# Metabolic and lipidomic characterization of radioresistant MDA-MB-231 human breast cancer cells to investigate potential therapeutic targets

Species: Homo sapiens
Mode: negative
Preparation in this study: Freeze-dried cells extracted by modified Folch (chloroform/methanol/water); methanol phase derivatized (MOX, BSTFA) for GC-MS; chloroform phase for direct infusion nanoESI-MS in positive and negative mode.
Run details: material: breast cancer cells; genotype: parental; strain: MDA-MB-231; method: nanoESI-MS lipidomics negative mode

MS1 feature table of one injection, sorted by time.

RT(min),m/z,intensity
1.89,550.1,4.2e3
1.89,597.1,3.4e3
1.89,534.1,3.3e3
1.89,532.7,2.2e3
1.89,865.6,2.2e3
1.89,863.6,5.7e3
1.89,593.6,5.3e3
1.89,509.4,4.7e3
1.89,607.1,4.3e3
1.89,758.3,4.0e3
1.89,805.4,3.2e3
1.89,1065.5,3.2e3
1.89,1012.6,2.3e3
1.89,719.7,2.6e3
1.89,507.2,2.4e3
1.89,1041.8,2.3e3
1.89,622.1,2.2e3
1.89,1069.6,2.2e3
1.89,721.7,2.2e3
1.90,761.2,4.0e3
1.90,722.6,2.9e3
1.90,1068.2,2.2e3
1.90,558.0,2.8e3
1.90,746.6,2.4e3
1.90,883.4,2.2e3
1.90,539.2,5.7e3
1.90,612.1,5.0e3
1.90,577.2,3.1e3
1.90,575.8,2.9e3
1.90,510.5,2.5e3
1.90,806.6,2.5e3
1.90,911.6,2.3e3
1.90,789.3,5.7e3
1.90,568.3,5.5e3
1.90,832.7,2.6e3
1.90,599.4,2.5e3
1.90,484.1,2.2e3
1.91,568.4,4.2e3
1.91,576.2,3.8e3
1.91,576.1,3.6e3
1.91,578.7,2.6e3
1.91,637.1,2.2e3
1.91,835.1,2.2e3
1.91,835.6,5.5e3
1.91,590.9,2.9e3
1.91,1014.6,2.4e3
1.91,624.3,2.1e3
1.91,539.3,4.5e3
1.91,719.6,3.1e3
1.91,1065.2,2.2e3
1.91,807.4,5.1e3
1.91,595.4,4.9e3
1.91,758.4,4.1e3
1.91,597.4,3.3e3
1.91,598.2,3.1e3
1.91,533.4,3.0e3
1.91,776.6,2.9e3
1.91,775.6,2.6e3
1.91,643.0,2.3e3
1.91,1087.9,2.2e3
1.91,577.8,4.3e3
1.91,534.4,4.3e3
1.91,718.5,4.1e3
1.91,834.4,3.7e3
1.91,620.3,2.3e3
1.91,766.6,2.3e3
1.92,818.3,4.2e3
1.92,631.1,2.9e3
1.92,641.9,2.5e3
1.92,883.8,2.1e3
1.92,774.4,3.5e3
1.92,790.6,3.3e3
1.92,758.8,2.4e3
1.92,648.2,2.3e3
1.92,783.8,3.1e3
1.92,569.1,2.8e3
1.92,623.8,2.7e3
1.92,757.9,2.6e3
1.92,1012.6,2.2e3
1.92,760.9,5.8e3
1.92,746.6,2.4e3
1.92,777.6,2.1e3
1.92,762.4,3.5e3
1.92,784.5,2.8e3
1.92,1038.8,2.3e3
1.93,616.4,4.2e3
1.93,809.8,3.5e3
1.93,833.5,2.9e3
1.93,550.7,2.6e3
1.93,1042.7,2.4e3
1.93,838.5,2.2e3
1.93,628.2,2.2e3
1.93,626.2,2.7e3
1.93,748.6,4.4e3
1.93,580.3,3.6e3
1.93,510.6,3.2e3
1.93,806.9,3.1e3
1.93,549.8,2.7e3
1.93,813.5,2.2e3
1.93,568.1,5.5e3
1.93,511.5,3.1e3
1.93,549.3,2.6e3
1.93,598.3,2.4e3
1.93,845.5,2.2e3
1.93,871.6,2.1e3
1.93,812.8,2.1e3
1.94,583.9,5.6e3
1.94,594.9,5.2e3
1.94,591.2,3.4e3
1.94,861.7,3.4e3
1.94,552.4,3.3e3
1.94,1067.9,2.7e3
1.94,883.6,2.7e3
1.94,1040.9,2.3e3
1.94,560.4,4.8e3
1.94,784.2,3.4e3
1.94,592.0,4.9e3
1.94,818.6,3.2e3
1.94,509.7,3.2e3
1.94,607.3,3.5e3
1.94,641.0,2.2e3
1.95,592.7,2.1e3
1.95,626.4,2.1e3
1.95,567.7,3.4e3
1.95,556.2,2.3e3
1.95,745.7,2.1e3
1.95,583.9,4.9e3
1.95,566.9,3.5e3
1.95,600.2,2.9e3
1.95,804.5,2.8e3
1.95,1067.2,2.6e3
1.95,635.1,2.2e3
1.95,1036.9,2.2e3
1.95,818.1,2.2e3
1.95,560.5,3.9e3
1.95,539.6,3.5e3
1.95,592.9,3.3e3
1.95,811.6,2.1e3
1.96,889.8,2.7e3
1.96,626.3,2.6e3
1.96,832.5,2.3e3
1.96,861.7,3.2e3
1.96,804.7,2.1e3
1.96,579.1,3.9e3
1.96,886.3,3.6e3
1.97,615.6,3.2e3
1.97,838.7,2.3e3
1.97,614.6,2.8e3
1.97,510.5,2.7e3
1.97,582.0,3.4e3
1.97,864.1,3.5e3
1.97,863.4,3.6e3
1.97,596.5,3.5e3
1.97,597.9,2.2e3
1.98,609.4,5.3e3
1.98,814.3,2.4e3
1.98,636.2,2.4e3
1.98,751.6,2.2e3
1.98,565.7,5.6e3
1.98,758.3,3.5e3
